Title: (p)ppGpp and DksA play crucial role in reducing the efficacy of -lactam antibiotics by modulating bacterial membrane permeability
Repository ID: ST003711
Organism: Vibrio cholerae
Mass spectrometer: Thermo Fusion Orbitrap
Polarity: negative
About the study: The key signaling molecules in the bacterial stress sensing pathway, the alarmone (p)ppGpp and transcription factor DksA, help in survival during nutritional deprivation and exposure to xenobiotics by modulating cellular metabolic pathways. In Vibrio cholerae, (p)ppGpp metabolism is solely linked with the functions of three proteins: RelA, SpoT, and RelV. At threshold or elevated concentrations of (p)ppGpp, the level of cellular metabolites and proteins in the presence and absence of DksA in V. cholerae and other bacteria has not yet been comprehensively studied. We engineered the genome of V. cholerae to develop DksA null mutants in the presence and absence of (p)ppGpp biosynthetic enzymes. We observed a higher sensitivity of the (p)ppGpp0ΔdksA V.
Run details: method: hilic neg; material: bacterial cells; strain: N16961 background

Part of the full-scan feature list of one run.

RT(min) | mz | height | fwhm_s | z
1.68 | 704.3573 | 1.5e4 | 11 | -
1.68 | 388.6583 | 1.5e4 | 5 | -
1.68 | 616.4481 | 1.5e4 | 9 | -
1.68 | 231.0446 | 1.4e4 | 14 | -
1.68 | 320.7175 | 1.4e4 | 9 | -
1.68 | 708.3520 | 1.4e4 | 11 | -
1.68 | 628.4276 | 1.4e4 | 11 | -
1.68 | 300.7490 | 1.4e4 | 9 | -
1.68 | 394.6500 | 1.4e4 | 7 | -
1.68 | 338.6888 | 1.4e4 | 9 | -
1.68 | 335.0766 | 1.4e4 | 12 | -
1.68 | 244.7875 | 1.4e4 | 9 | -
1.68 | 412.6213 | 1.4e4 | 9 | -
1.68 | 702.3600 | 1.2e4 | 9 | -
1.68 | 634.4195 | 1.2e4 | 9 | -
1.68 | 552.4978 | 1.2e4 | 11 | -
1.68 | 618.4453 | 1.1e4 | 11 | -
1.68 | 643.4348 | 1.0e4 | 27 | 1
1.68 | 201.8021 | 1.0e4 | 9 | -
1.68 | 780.2870 | 1.0e4 | 9 | -
1.68 | 91.0300 | 9.9e3 | 41 | -
1.68 | 185.0568 | 9.3e3 | 19 | -
1.68 | 326.1879 | 7.5e3 | 28 | -
1.68 | 267.0214 | 7.4e3 | 7 | -
1.68 | 155.9110 | 7.2e3 | 7 | -
1.68 | 382.8865 | 7.0e3 | 18 | -
1.68 | 192.9586 | 6.8e3 | 27 | -
1.68 | 333.0981 | 6.8e3 | 16 | -
1.68 | 782.2844 | 6.6e3 | 11 | -
1.68 | 778.2902 | 6.2e3 | 14 | -
1.71 | 364.2990 | 4.7e4 | 7 | -
1.71 | 186.8285 | 2.9e4 | 12 | -
1.71 | 166.8353 | 2.7e4 | 7 | -
1.71 | 222.9681 | 2.6e4 | 20 | -
1.71 | 100.9334 | 2.2e4 | 23 | -
1.71 | 99.0086 | 2.1e4 | 28 | -
1.71 | 181.0506 | 1.9e4 | 30 | -
1.71 | 96.9220 | 1.8e4 | 21 | -
1.71 | 366.2960 | 1.7e4 | 7 | -
1.71 | 329.1528 | 1.7e4 | 21 | -
1.71 | 166.8605 | 1.7e4 | 9 | -
1.71 | 168.8575 | 1.6e4 | 11 | -
1.71 | 138.8899 | 1.3e4 | 11 | -
1.71 | 168.8319 | 1.2e4 | 12 | -
1.71 | 237.8349 | 1.1e4 | 7 | -
1.71 | 681.4273 | 1.0e4 | 11 | -
1.71 | 161.8422 | 8.5e3 | 14 | -
1.71 | 159.8450 | 8.1e3 | 7 | -
1.71 | 182.0458 | 8.0e3 | 11 | -
1.71 | 132.9233 | 7.4e3 | 19 | -
1.71 | 116.9207 | 6.2e3 | 19 | -
1.74 | 112.8969 | 4.5e4 | 34 | -
1.74 | 144.8696 | 2.8e4 | 32 | -
1.74 | 208.9347 | 2.5e4 | 9 | -
1.74 | 409.2364 | 1.4e4 | 12 | -
1.74 | 210.9316 | 1.4e4 | 12 | -
1.74 | 202.9605 | 1.3e4 | 18 | -
1.74 | 312.1722 | 9.0e3 | 34 | -
1.74 | 320.0657 | 7.2e3 | 9 | -
1.74 | 134.8659 | 6.5e3 | 35 | -
1.74 | 132.8862 | 6.3e3 | 9 | -
1.74 | 157.0141 | 5.4e3 | 9 | -
1.76 | 146.8666 | 3.0e4 | 30 | -
1.76 | 161.0091 | 2.9e4 | 18 | -
1.76 | 128.8920 | 1.8e4 | 21 | -
1.76 | 159.9391 | 9.3e3 | 20 | -
1.76 | 148.8637 | 9.0e3 | 16 | -
1.76 | 221.9706 | 7.8e3 | 12 | -
1.76 | 173.0041 | 6.6e3 | 25 | -
1.76 | 483.9192 | 5.7e3 | 9 | -
1.79 | 202.0277 | 9.3e3 | 7 | -
1.82 | 146.9966 | 4.6e4 | 16 | -
1.82 | 112.0168 | 2.4e4 | 14 | -
1.82 | 148.9936 | 1.7e4 | 16 | -
1.82 | 843.6517 | 1.7e4 | 23 | -
1.82 | 214.9085 | 1.3e4 | 25 | -
1.82 | 842.3198 | 1.3e4 | 23 | -
1.82 | 344.2131 | 1.2e4 | 12 | -
1.82 | 704.3063 | 8.5e3 | 21 | -
1.82 | 114.8940 | 8.5e3 | 16 | -
1.82 | 352.2626 | 7.7e3 | 9 | -
1.88 | 846.3146 | 1.4e4 | 21 | -
1.88 | 700.9784 | 1.2e4 | 21 | -
1.88 | 847.4731 | 1.0e4 | 11 | 2
1.91 | 844.3173 | 1.8e4 | 21 | -
1.91 | 702.9754 | 1.4e4 | 16 | -
1.91 | 843.2391 | 1.4e4 | 21 | -
1.91 | 841.7396 | 1.4e4 | 16 | -
1.91 | 986.9904 | 1.2e4 | 21 | -
1.91 | 949.7454 | 1.1e4 | 20 | -
1.91 | 944.6790 | 1.0e4 | 16 | -
1.91 | 505.9670 | 9.4e3 | 21 | -
1.91 | 790.6477 | 7.5e3 | 14 | -
1.94 | 354.9861 | 4.1e4 | 12 | -
1.94 | 659.3318 | 3.1e4 | 12 | -
1.94 | 355.9846 | 3.1e4 | 12 | -
1.94 | 979.3485 | 2.7e4 | 14 | -
1.94 | 479.9915 | 2.6e4 | 12 | -
1.94 | 692.6701 | 2.5e4 | 16 | -
1.94 | 436.4881 | 2.3e4 | 12 | -
1.94 | 874.0086 | 2.1e4 | 16 | -
1.94 | 216.9055 | 2.0e4 | 25 | -
1.94 | 161.9051 | 1.8e4 | 25 | -
1.94 | 358.9801 | 1.6e4 | 14 | -
1.94 | 678.9969 | 1.3e4 | 16 | -
1.94 | 871.3448 | 1.2e4 | 16 | -
1.94 | 492.4871 | 1.1e4 | 11 | -
1.94 | 640.3326 | 1.1e4 | 11 | -
1.94 | 679.6620 | 1.1e4 | 11 | -
1.94 | 820.3390 | 1.1e4 | 11 | -
1.94 | 703.6412 | 1.0e4 | 20 | -
1.94 | 506.6329 | 1.0e4 | 20 | -
1.94 | 570.9930 | 1.0e4 | 12 | -
1.94 | 870.6795 | 9.8e3 | 14 | -
1.94 | 837.2571 | 9.8e3 | 16 | 2
1.94 | 787.0008 | 9.6e3 | 11 | -
1.94 | 446.6534 | 9.4e3 | 11 | -
1.94 | 353.9875 | 9.2e3 | 9 | -
1.94 | 931.2622 | 9.2e3 | 14 | -
1.94 | 352.9890 | 9.1e3 | 12 | -
1.94 | 695.6665 | 8.9e3 | 14 | -
1.97 | 837.5075 | 4.4e4 | 12 | -
1.97 | 981.3454 | 2.6e4 | 16 | -
1.97 | 842.9860 | 2.0e4 | 23 | -
1.97 | 978.0176 | 1.9e4 | 16 | -
1.97 | 873.3421 | 1.8e4 | 18 | -
1.97 | 764.6727 | 1.6e4 | 11 | -
1.97 | 382.4863 | 1.6e4 | 12 | -
1.97 | 437.4865 | 1.5e4 | 16 | -
1.97 | 463.6555 | 1.5e4 | 12 | 3
1.97 | 765.3387 | 1.5e4 | 18 | -
1.97 | 482.6544 | 1.4e4 | 16 | -
1.97 | 768.6671 | 1.4e4 | 14 | -
1.97 | 928.3422 | 1.3e4 | 16 | -
1.97 | 444.6563 | 1.3e4 | 14 | -
1.97 | 927.6769 | 1.2e4 | 14 | -
1.97 | 657.3353 | 1.1e4 | 14 | -
1.97 | 553.9914 | 9.6e3 | 12 | -
1.97 | 951.2426 | 9.5e3 | 16 | -
1.97 | 988.3215 | 9.3e3 | 20 | -
1.97 | 748.3366 | 9.3e3 | 20 | -
1.97 | 110.9167 | 8.6e3 | 14 | -
1.97 | 946.6766 | 8.2e3 | 11 | 3
1.97 | 800.0081 | 6.9e3 | 16 | -
2.00 | 839.5041 | 2.9e4 | 14 | 1
2.00 | 982.0114 | 2.4e4 | 12 | -
2.00 | 481.3231 | 2.4e4 | 12 | -
2.00 | 96.9874 | 2.3e4 | 16 | -
2.00 | 785.6691 | 2.1e4 | 11 | -
2.00 | 834.0131 | 2.1e4 | 11 | -
2.00 | 730.6686 | 1.9e4 | 14 | -
2.00 | 675.6683 | 1.9e4 | 14 | -
2.00 | 692.0045 | 1.6e4 | 18 | -
2.00 | 731.3345 | 1.6e4 | 16 | -
2.00 | 875.3397 | 1.4e4 | 14 | -
2.00 | 801.3397 | 1.4e4 | 16 | -
2.00 | 842.0020 | 1.4e4 | 14 | -
2.00 | 932.2597 | 1.3e4 | 11 | -
2.00 | 846.9801 | 1.2e4 | 23 | -
2.00 | 518.6553 | 1.2e4 | 11 | -
2.00 | 661.3290 | 1.2e4 | 14 | -
2.00 | 605.6630 | 1.2e4 | 12 | -
2.00 | 639.6672 | 1.1e4 | 9 | -
2.00 | 977.3519 | 1.1e4 | 16 | -
2.00 | 513.9961 | 1.1e4 | 18 | -
2.00 | 926.3460 | 1.1e4 | 16 | -
2.00 | 948.0075 | 1.0e4 | 12 | -
2.00 | 588.6607 | 1.0e4 | 9 | -
2.00 | 925.0142 | 1.0e4 | 16 | -
2.00 | 505.3017 | 9.7e3 | 16 | -
2.00 | 700.3128 | 9.3e3 | 20 | -
2.00 | 473.4543 | 9.1e3 | 20 | -
2.00 | 749.0020 | 9.0e3 | 12 | -
2.00 | 819.0078 | 8.6e3 | 16 | -
2.00 | 339.9476 | 8.4e3 | 21 | -
2.00 | 604.9971 | 8.3e3 | 11 | -
2.00 | 948.7459 | 7.7e3 | 18 | -
2.00 | 394.2812 | 7.6e3 | 25 | -
2.00 | 880.9861 | 6.9e3 | 25 | -
2.03 | 329.4830 | 4.9e4 | 12 | -
2.03 | 330.4815 | 4.3e4 | 12 | -
2.03 | 328.4845 | 4.3e4 | 12 | -
2.03 | 838.5057 | 4.3e4 | 14 | 2
2.03 | 74.9400 | 4.2e4 | 18 | -
2.03 | 94.9904 | 4.2e4 | 16 | -
2.03 | 356.9831 | 4.1e4 | 12 | -
2.03 | 836.5089 | 4.0e4 | 11 | 2
2.03 | 693.3360 | 3.9e4 | 11 | -
2.03 | 696.6646 | 3.9e4 | 14 | -
2.03 | 498.9908 | 3.8e4 | 16 | -
2.03 | 248.9795 | 3.8e4 | 12 | -
2.03 | 303.9799 | 3.7e4 | 12 | -
2.03 | 499.6566 | 3.6e4 | 12 | -
2.03 | 785.0034 | 3.6e4 | 11 | -
2.03 | 407.9893 | 3.6e4 | 12 | -
2.03 | 460.9926 | 3.5e4 | 12 | -
2.03 | 980.0145 | 3.4e4 | 14 | -
2.03 | 497.6596 | 3.4e4 | 12 | -
2.03 | 498.3253 | 3.4e4 | 14 | -
2.03 | 106.9226 | 3.4e4 | 18 | -
2.03 | 108.9196 | 3.3e4 | 16 | -
2.03 | 127.9433 | 3.3e4 | 18 | -
2.03 | 766.0042 | 3.1e4 | 12 | -
2.03 | 980.6803 | 3.0e4 | 14 | -
2.03 | 515.9928 | 2.9e4 | 14 | 1
2.03 | 658.6663 | 2.9e4 | 12 | -
2.03 | 835.5099 | 2.8e4 | 12 | -
2.03 | 840.6692 | 2.7e4 | 12 | -
2.03 | 978.6832 | 2.7e4 | 12 | -
2.03 | 82.9717 | 2.7e4 | 16 | -
2.03 | 659.9977 | 2.6e4 | 14 | -
2.03 | 500.3222 | 2.5e4 | 12 | -
2.03 | 766.6697 | 2.5e4 | 12 | -
2.03 | 677.0000 | 2.5e4 | 11 | -
2.03 | 982.6774 | 2.5e4 | 14 | -
2.03 | 872.6762 | 2.4e4 | 14 | -
2.03 | 331.4800 | 2.4e4 | 12 | -
2.03 | 461.9911 | 2.4e4 | 12 | 3
2.03 | 767.3354 | 2.3e4 | 14 | -
2.03 | 697.3300 | 2.3e4 | 14 | -
2.03 | 489.4912 | 2.2e4 | 16 | -
2.03 | 480.6574 | 2.2e4 | 12 | -
2.03 | 677.6652 | 2.2e4 | 18 | -
2.03 | 552.6599 | 2.1e4 | 14 | -
2.03 | 676.3344 | 2.1e4 | 14 | -
2.03 | 802.6710 | 2.0e4 | 12 | -
2.03 | 783.6721 | 2.0e4 | 18 | -
2.03 | 660.6632 | 2.0e4 | 16 | -
2.03 | 697.9963 | 2.0e4 | 14 | -
2.03 | 731.9996 | 2.0e4 | 9 | -
2.03 | 327.4860 | 2.0e4 | 12 | -
2.03 | 246.9824 | 2.0e4 | 14 | -
2.03 | 838.3393 | 1.9e4 | 14 | -
2.03 | 658.0005 | 1.9e4 | 14 | -
2.03 | 445.3221 | 1.9e4 | 14 | -
2.03 | 490.4899 | 1.9e4 | 12 | -
2.03 | 730.0032 | 1.8e4 | 14 | -
2.03 | 675.0024 | 1.8e4 | 11 | -
2.03 | 517.3241 | 1.8e4 | 12 | -
2.03 | 678.3313 | 1.8e4 | 16 | -
2.03 | 942.0158 | 1.8e4 | 14 | 2
2.03 | 501.6537 | 1.8e4 | 11 | -
2.03 | 553.3253 | 1.8e4 | 12 | -
2.03 | 782.3409 | 1.7e4 | 14 | -
2.03 | 383.4847 | 1.7e4 | 12 | -
2.03 | 199.9703 | 1.7e4 | 12 | -
2.03 | 466.9837 | 1.7e4 | 12 | -
2.03 | 500.9880 | 1.7e4 | 12 | -
2.03 | 642.3296 | 1.7e4 | 14 | -
2.03 | 496.9938 | 1.6e4 | 12 | -
2.03 | 802.0055 | 1.6e4 | 11 | -
2.03 | 91.9665 | 1.6e4 | 16 | -
2.03 | 435.4894 | 1.6e4 | 12 | -
2.03 | 640.9985 | 1.6e4 | 14 | -
2.03 | 925.6801 | 1.6e4 | 14 | -
2.03 | 927.0116 | 1.5e4 | 14 | -
2.03 | 842.7397 | 1.5e4 | 16 | -
2.03 | 874.6737 | 1.5e4 | 16 | -
2.03 | 698.6613 | 1.5e4 | 11 | -
2.03 | 983.3428 | 1.5e4 | 11 | -
2.03 | 841.3356 | 1.4e4 | 18 | -
2.03 | 550.6627 | 1.4e4 | 12 | -
2.03 | 305.9769 | 1.4e4 | 12 | -
2.03 | 426.9886 | 1.4e4 | 11 | -
2.03 | 479.3261 | 1.4e4 | 12 | -
2.03 | 803.3368 | 1.3e4 | 16 | -
2.03 | 218.9409 | 1.3e4 | 18 | -
2.03 | 944.2636 | 1.1e4 | 11 | 2
2.03 | 768.0013 | 1.1e4 | 18 | -
2.03 | 732.6654 | 1.1e4 | 11 | -
2.03 | 976.6855 | 1.1e4 | 12 | -
2.03 | 218.9026 | 1.0e4 | 25 | -
2.03 | 838.7562 | 1.0e4 | 12 | 2
2.03 | 819.6732 | 1.0e4 | 16 | -
2.03 | 877.2603 | 1.0e4 | 12 | 2
2.03 | 781.6748 | 9.9e3 | 16 | -
2.03 | 220.9380 | 9.6e3 | 16 | -
2.03 | 943.3482 | 9.5e3 | 14 | -
2.03 | 596.4959 | 6.9e3 | 9 | -
2.06 | 517.9899 | 3.2e4 | 12 | -
2.06 | 783.0064 | 3.0e4 | 12 | 1
2.06 | 250.9766 | 2.7e4 | 12 | -
2.06 | 784.3382 | 2.6e4 | 12 | -
2.06 | 408.9878 | 2.4e4 | 12 | -
2.06 | 844.9829 | 2.2e4 | 23 | -
2.06 | 872.0109 | 2.1e4 | 12 | -
2.06 | 551.9940 | 1.7e4 | 16 | -
2.06 | 445.9876 | 1.6e4 | 16 | -
2.06 | 834.6782 | 1.6e4 | 16 | 3
2.06 | 845.6479 | 1.6e4 | 21 | -
2.06 | 491.4885 | 1.6e4 | 14 | -
2.06 | 357.9816 | 1.5e4 | 12 | -
2.06 | 729.3377 | 1.5e4 | 16 | -
2.06 | 299.9857 | 1.4e4 | 16 | -
2.06 | 488.4926 | 1.4e4 | 16 | -
2.06 | 163.9021 | 1.4e4 | 25 | -
2.06 | 438.4849 | 1.1e4 | 9 | -
2.06 | 589.3267 | 1.0e4 | 11 | -
2.06 | 840.7422 | 9.8e3 | 16 | -
2.06 | 661.9956 | 8.0e3 | 11 | -
2.06 | 986.3251 | 7.1e3 | 9 | -
2.09 | 102.0195 | 2.0e4 | 28 | -
2.09 | 88.0038 | 1.8e4 | 14 | -
2.09 | 702.3095 | 1.6e4 | 23 | -
2.09 | 159.0661 | 7.0e3 | 16 | -
2.12 | 115.9205 | 4.5e4 | 7 | -
2.12 | 117.0192 | 4.1e4 | 16 | -
2.12 | 194.9058 | 3.4e4 | 11 | -
2.12 | 310.0876 | 3.1e4 | 9 | -
2.12 | 75.0086 | 2.8e4 | 21 | -
2.12 | 116.0351 | 2.5e4 | 18 | -
2.12 | 526.2111 | 2.4e4 | 7 | -
2.12 | 128.0352 | 2.1e4 | 32 | -
2.12 | 136.0402 | 2.0e4 | 7 | -
2.12 | 130.8890 | 1.8e4 | 9 | -
2.12 | 129.0192 | 1.7e4 | 11 | -
2.12 | 173.0819 | 1.4e4 | 9 | -
2.12 | 158.0822 | 1.2e4 | 9 | -
2.12 | 144.0665 | 1.1e4 | 14 | -
2.12 | 326.1878 | 9.7e3 | 18 | -
2.12 | 137.0242 | 8.1e3 | 32 | -
2.12 | 130.0508 | 8.0e3 | 18 | -
2.12 | 221.9706 | 7.4e3 | 7 | -
2.12 | 113.0606 | 7.3e3 | 30 | -
2.12 | 138.8899 | 7.1e3 | 12 | -
2.15 | 265.1326 | 3.6e4 | 7 | -
2.15 | 112.0402 | 3.4e4 | 7 | -
2.15 | 166.8347 | 2.7e4 | 14 | -
2.15 | 186.8285 | 2.4e4 | 11 | -
2.15 | 262.7589 | 2.4e4 | 18 | -
2.15 | 164.8378 | 2.3e4 | 12 | -
2.15 | 227.0674 | 2.2e4 | 9 | -
2.15 | 524.1954 | 2.1e4 | 7 | -
2.15 | 294.0678 | 1.9e4 | 18 | -
2.15 | 142.0508 | 1.7e4 | 25 | -
2.15 | 336.1698 | 1.6e4 | 9 | -
2.15 | 166.8605 | 1.6e4 | 14 | -
2.15 | 338.6890 | 1.5e4 | 12 | -
2.15 | 168.8575 | 1.5e4 | 9 | -
2.15 | 134.8647 | 1.2e4 | 34 | -
2.15 | 202.9605 | 1.1e4 | 9 | -
2.15 | 155.9110 | 9.2e3 | 12 | -
2.15 | 267.1297 | 8.8e3 | 7 | -
2.15 | 161.8422 | 8.0e3 | 14 | -
2.15 | 185.0819 | 7.8e3 | 21 | -
2.15 | 286.0714 | 7.7e3 | 11 | -
2.15 | 645.4506 | 7.4e3 | 19 | -
2.15 | 171.0661 | 6.7e3 | 27 | -
2.15 | 366.1802 | 6.2e3 | 9 | -
2.15 | 159.1026 | 6.1e3 | 44 | -
2.15 | 127.0763 | 5.9e3 | 11 | -
2.18 | 484.5567 | 4.3e4 | 12 | -
2.18 | 318.7202 | 4.2e4 | 18 | -
2.18 | 410.6242 | 3.8e4 | 12 | -
2.18 | 556.4920 | 3.7e4 | 14 | -
2.18 | 155.8655 | 3.5e4 | 19 | -
2.18 | 466.5853 | 3.5e4 | 16 | -
2.18 | 314.7260 | 3.3e4 | 19 | -
2.18 | 558.4893 | 3.3e4 | 14 | -
2.18 | 242.7904 | 3.0e4 | 18 | -
2.18 | 554.4949 | 2.8e4 | 14 | -
2.18 | 540.5180 | 2.8e4 | 16 | -
2.18 | 468.5827 | 2.7e4 | 12 | -
2.18 | 404.6325 | 2.7e4 | 14 | -
2.18 | 390.6555 | 2.6e4 | 12 | -
2.18 | 486.5541 | 2.5e4 | 14 | -
2.18 | 632.4219 | 2.5e4 | 14 | -
2.18 | 300.1930 | 2.4e4 | 14 | -
2.18 | 392.6528 | 2.4e4 | 19 | -
2.18 | 478.5649 | 2.3e4 | 11 | -
2.18 | 240.7933 | 2.3e4 | 21 | -
2.18 | 538.5209 | 2.2e4 | 12 | -
2.18 | 630.4248 | 2.0e4 | 16 | -
2.18 | 542.5153 | 2.0e4 | 18 | -
2.18 | 688.3833 | 1.8e4 | 19 | -
2.18 | 704.3573 | 1.8e4 | 16 | -
2.18 | 706.3545 | 1.8e4 | 18 | -
2.18 | 560.4866 | 1.8e4 | 14 | -
2.18 | 320.7174 | 1.7e4 | 12 | -
2.18 | 616.4481 | 1.7e4 | 16 | -
2.18 | 244.7875 | 1.6e4 | 12 | -
2.18 | 708.3519 | 1.5e4 | 16 | -
2.18 | 634.4194 | 1.4e4 | 18 | -
2.18 | 394.6501 | 1.4e4 | 11 | -
2.18 | 121.9439 | 1.2e4 | 14 | -
2.18 | 325.0889 | 1.2e4 | 9 | -
2.18 | 300.7491 | 1.2e4 | 16 | -
2.18 | 412.6215 | 1.2e4 | 12 | -
2.18 | 618.4456 | 1.1e4 | 14 | -
2.18 | 201.8021 | 1.1e4 | 23 | -
2.18 | 524.5441 | 1.1e4 | 12 | -
2.18 | 462.5910 | 1.1e4 | 12 | -
2.18 | 388.6583 | 1.1e4 | 19 | -
2.18 | 552.4977 | 1.0e4 | 14 | -
2.18 | 702.3601 | 1.0e4 | 16 | -
2.18 | 710.3492 | 8.8e3 | 14 | -
2.18 | 694.3750 | 7.5e3 | 14 | -
2.18 | 766.3105 | 7.1e3 | 14 | -
2.18 | 420.2508 | 6.3e3 | 23 | -
2.18 | 992.1034 | 5.8e3 | 14 | -
